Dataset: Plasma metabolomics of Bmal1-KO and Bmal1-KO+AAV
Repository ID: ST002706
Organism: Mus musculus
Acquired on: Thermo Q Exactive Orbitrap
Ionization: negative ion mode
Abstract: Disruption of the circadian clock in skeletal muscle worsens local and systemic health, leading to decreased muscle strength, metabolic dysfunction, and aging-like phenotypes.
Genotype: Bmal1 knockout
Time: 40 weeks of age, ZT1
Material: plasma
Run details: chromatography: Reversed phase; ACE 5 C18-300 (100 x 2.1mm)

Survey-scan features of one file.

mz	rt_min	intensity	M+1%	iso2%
304.071	0.75	1.4e6	-	-
476.621	0.75	1.2e6	-	-
124.007	0.75	4.8e7	2	4
344.730	0.75	2.3e6	-	-
416.666	0.75	1.6e6	-	-
340.736	0.75	1.4e6	-	-
460.648	0.75	1.4e6	-	-
402.688	0.75	1.3e6	-	-
360.704	0.75	1.3e6	-	-
418.663	0.75	1.3e6	-	-
212.021	0.75	1.1e6	-	-
324.762	0.75	1.1e6	-	-
458.650	0.75	1.0e6	-	-
342.733	0.75	2.4e6	-	-
326.759	0.75	1.8e6	-	-
328.756	0.75	1.5e6	-	-
400.691	0.75	1.2e6	-	-
346.728	0.75	1.0e6	-	-
205.018	0.76	1.4e6	-	-
371.815	0.76	1.0e6	-	-
214.700	0.76	9.8e5	-	-
145.062	0.76	2.0e7	6	-
203.021	0.76	4.1e6	-	-
373.812	0.76	1.4e6	-	-
299.880	0.76	1.3e6	-	-
357.839	0.76	1.1e6	-	-
313.857	0.76	1.1e6	-	-
315.853	0.76	1.0e6	-	-
355.842	0.76	9.6e5	-	-
181.966	0.76	1.3e7	-	-
213.017	0.76	6.4e6	-	-
183.963	0.76	4.8e6	-	-
239.925	0.76	2.3e6	-	-
241.921	0.76	1.7e6	-	-
175.024	0.76	1.6e6	-	-
297.882	0.76	1.5e6	-	-
247.023	0.76	1.1e6	-	-
271.003	0.76	9.2e5	-	-
168.857	0.77	6.3e6	-	-
166.860	0.77	5.5e6	-	-
